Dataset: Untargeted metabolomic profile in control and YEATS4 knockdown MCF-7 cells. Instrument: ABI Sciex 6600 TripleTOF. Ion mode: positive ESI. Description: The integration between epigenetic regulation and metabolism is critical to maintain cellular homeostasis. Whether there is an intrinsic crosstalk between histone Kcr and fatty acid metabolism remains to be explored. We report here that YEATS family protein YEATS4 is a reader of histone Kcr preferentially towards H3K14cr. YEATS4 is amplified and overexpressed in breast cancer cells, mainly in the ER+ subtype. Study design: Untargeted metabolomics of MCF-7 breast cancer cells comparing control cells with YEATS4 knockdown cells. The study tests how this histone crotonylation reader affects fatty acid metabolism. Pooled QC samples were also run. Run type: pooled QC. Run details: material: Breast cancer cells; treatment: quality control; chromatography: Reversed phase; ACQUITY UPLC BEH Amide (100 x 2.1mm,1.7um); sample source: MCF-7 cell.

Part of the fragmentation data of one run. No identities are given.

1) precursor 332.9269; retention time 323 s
TOP (above 60% of base peak): 40.961; 90.055; 114.976; 253.177 | HIGH (25-60%): 59.045; 76.984; 86.089; 101.885; 114.056; 129.113; 143.895; 147.974; 152.095; 156.078; 163.078; 180.175; 181.058; 185.953; 201.796; 201.936; 203.080; 208.180; 211.051; 212.800; 213.923; 215.903; 217.055; 226.100; 227.084; 230.161; 231.042; 232.028; 234.197; 244.098; 258.046; 316.722

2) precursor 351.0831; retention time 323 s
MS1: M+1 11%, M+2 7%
TOP (above 60% of base peak): 351.087 | MID (5-25%): 123.044; 132.980; 150.061; 213.116; 213.759; 215.198; 216.118; 218.019; 219.278; 219.753; 220.028; 221.071; 221.278; 226.758; 227.067; 229.820; 232.844; 234.133; 235.981; 236.219; 240.045; 240.990; 241.283; 245.028; 247.987; 253.898; 256.068; 256.731; 257.029; 257.786; 259.040; 264.111; 265.861; 306.130; 343.169

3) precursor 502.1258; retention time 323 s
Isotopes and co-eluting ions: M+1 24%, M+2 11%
TOP (above 60% of base peak): 258.057 | HIGH (25-60%): 140.019; 155.030; 183.027; 243.050; 245.072; 324.058; 399.094 | MID (5-25%): 112.026; 135.836; 151.056; 170.031; 171.996; 174.005; 175.115; 178.135; 197.037; 199.981; 202.004; 207.978; 209.057; 212.069; 213.100; 215.051; 234.088; 268.174; 270.147; 277.037; 294.958; 296.057; 303.953; 351.081; 387.190; 391.783; 413.027; 474.096

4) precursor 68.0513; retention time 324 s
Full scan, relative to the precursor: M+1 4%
TOP (above 60% of base peak): 41.041 | HIGH (25-60%): 68.053 | MID (5-25%): 41.955; 43.015; 52.188; 52.302; 52.937; 53.359; 53.487; 53.693; 54.017; 54.234; 54.545; 55.248; 55.860; 56.487; 57.420; 57.556; 58.278; 58.512; 58.784; 60.487; 60.944; 63.902

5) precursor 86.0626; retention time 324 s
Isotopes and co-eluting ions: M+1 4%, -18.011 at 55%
TOP (above 60% of base peak): 41.039; 68.050 | MID (5-25%): 42.035; 43.046; 43.923; 48.941; 50.971; 54.015; 56.975; 57.929; 58.062; 60.075; 60.942; 62.082; 66.913; 67.042; 69.013; 70.066; 76.044; 79.970; 81.919

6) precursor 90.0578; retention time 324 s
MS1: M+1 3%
TOP (above 60% of base peak): 44.051

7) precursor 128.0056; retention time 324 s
TOP (above 60% of base peak): 44.050 | MID (5-25%): 55.057; 56.966; 82.069; 86.060 | LOW (below 5%): 42.037; 43.922; 45.001; 81.034; 84.996; 86.909; 92.057; 98.117

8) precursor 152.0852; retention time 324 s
TOP (above 60% of base peak): 42.036; 56.052; 63.009 | HIGH (25-60%): 40.961; 43.919; 44.025; 46.976; 48.065; 52.004; 54.010; 55.055; 56.967; 59.051; 61.023; 65.028; 66.016; 66.997; 70.031; 71.953; 74.026; 79.057; 82.055; 83.066; 92.097; 94.084; 95.996; 106.068; 107.049; 108.060; 110.075; 110.913; 111.117; 118.876; 120.068; 121.852; 134.072

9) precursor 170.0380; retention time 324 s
TOP (above 60% of base peak): 110.074 | MID (5-25%): 81.047; 83.064; 96.068; 124.090; 128.072; 135.068 | LOW (below 5%): 42.035; 84.086; 152.087

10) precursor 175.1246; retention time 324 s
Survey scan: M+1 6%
TOP (above 60% of base peak): 70.065 | MID (5-25%): 60.055; 74.009; 110.075; 130.107; 170.116 | LOW (below 5%): 59.070; 100.024; 112.093; 116.073; 129.110

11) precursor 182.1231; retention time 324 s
TOP (above 60% of base peak): 91.056 | HIGH (25-60%): 95.053; 119.052; 123.048; 136.081 | MID (5-25%): 98.978; 109.066; 122.098; 182.125 | LOW (below 5%): 56.050; 65.038; 77.040; 82.066; 83.000; 93.078; 96.087; 97.054; 99.983; 103.057; 107.054; 108.083; 111.009; 112.064; 118.067; 137.055; 147.048

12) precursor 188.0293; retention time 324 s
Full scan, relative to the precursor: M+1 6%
TOP (above 60% of base peak): 98.975 | MID (5-25%): 56.967; 58.066; 72.083; 82.000; 91.059; 95.050; 100.079; 109.996; 128.007 | LOW (below 5%): 54.985; 71.957; 83.055; 97.995; 118.064; 119.049; 122.102; 136.074
